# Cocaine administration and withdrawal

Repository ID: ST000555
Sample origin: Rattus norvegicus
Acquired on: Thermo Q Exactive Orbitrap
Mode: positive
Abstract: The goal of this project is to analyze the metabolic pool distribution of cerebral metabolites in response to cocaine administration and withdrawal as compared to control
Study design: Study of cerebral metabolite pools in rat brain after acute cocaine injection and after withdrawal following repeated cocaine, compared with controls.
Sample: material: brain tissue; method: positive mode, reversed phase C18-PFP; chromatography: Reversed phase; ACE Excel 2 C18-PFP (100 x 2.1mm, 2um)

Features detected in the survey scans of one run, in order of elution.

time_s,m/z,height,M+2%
262,932.5,4.3e4,-
262,974.4,3.8e4,-
262,949.8,3.3e4,-
262,963.4,3.1e4,-
262,863.7,9.2e4,-
262,581.8,9.0e4,-
262,755.8,6.5e4,-
262,736.0,5.9e4,-
262,858.2,5.4e4,-
262,820.1,5.4e4,-
262,175.0,5.2e4,-
262,994.4,5.1e4,-
262,971.0,4.2e4,-
262,445.4,3.0e4,-
263,583.5,1.1e5,-
263,914.1,8.7e4,-
263,576.3,6.8e4,-
263,958.0,4.4e4,-
263,564.4,3.5e4,-
263,804.9,3.5e4,-
263,863.3,3.3e4,-
263,943.5,7.3e4,-
263,836.7,5.8e4,-
263,570.2,4.5e4,-
263,117.2,4.0e4,-
263,228.2,3.7e4,-
263,565.1,3.3e4,-
263,893.4,3.3e4,-
263,436.5,2.8e4,-
263,867.4,9.1e4,-
263,416.3,4.9e4,-
263,887.9,4.7e4,-
263,451.9,4.5e4,-
263,891.2,4.5e4,-
263,231.1,4.1e4,-
263,899.3,3.8e4,-
263,886.3,3.8e4,-
263,591.9,3.4e4,-
263,995.4,2.9e4,-
264,242.0,9.3e4,-
264,930.7,8.7e4,-
264,598.2,8.7e4,-
264,916.7,7.4e4,-
264,988.4,6.7e4,-
264,927.5,6.5e4,-
264,585.1,5.2e4,-
264,954.6,4.4e4,-
264,865.9,3.9e4,-
264,452.4,3.6e4,-
264,938.1,3.3e4,-
264,214.1,3.2e4,-
264,872.1,3.0e4,-
264,929.7,8.3e4,-
264,922.6,7.2e4,22
264,987.8,5.7e4,-
264,961.4,5.4e4,-
264,842.8,5.4e4,-
264,916.0,5.2e4,-
264,827.3,4.5e4,-
264,926.6,3.9e4,-
264,948.4,3.8e4,-
264,855.0,3.7e4,-
264,923.4,3.4e4,-
264,699.8,3.2e4,-
264,767.2,3.2e4,-
264,696.3,3.1e4,-
264,942.5,2.8e4,-
264,453.3,2.8e4,-
265,907.5,1.0e5,-
265,454.4,9.0e4,26
265,599.8,6.7e4,-
265,594.0,5.4e4,-
265,930.3,4.5e4,-
265,998.7,4.5e4,-
265,605.5,4.1e4,-
265,991.1,4.0e4,-
265,832.4,3.9e4,-
265,464.3,3.7e4,-
265,698.7,3.6e4,-
265,759.5,3.5e4,-
265,770.3,3.1e4,-
265,186.2,1.3e5,-
265,204.9,9.6e4,-
265,984.1,7.9e4,-
265,859.7,6.5e4,-
265,463.2,6.1e4,-
265,330.1,6.0e4,-
265,986.1,5.0e4,-
265,991.5,4.7e4,-
265,996.8,4.6e4,-
265,980.9,3.5e4,-
265,932.2,3.4e4,-
265,771.1,3.0e4,-
265,765.4,3.0e4,-
266,474.0,5.9e4,-
266,627.5,5.7e4,-
266,475.2,5.6e4,-
266,620.1,4.8e4,-
266,997.3,4.2e4,-
266,469.6,3.1e4,-
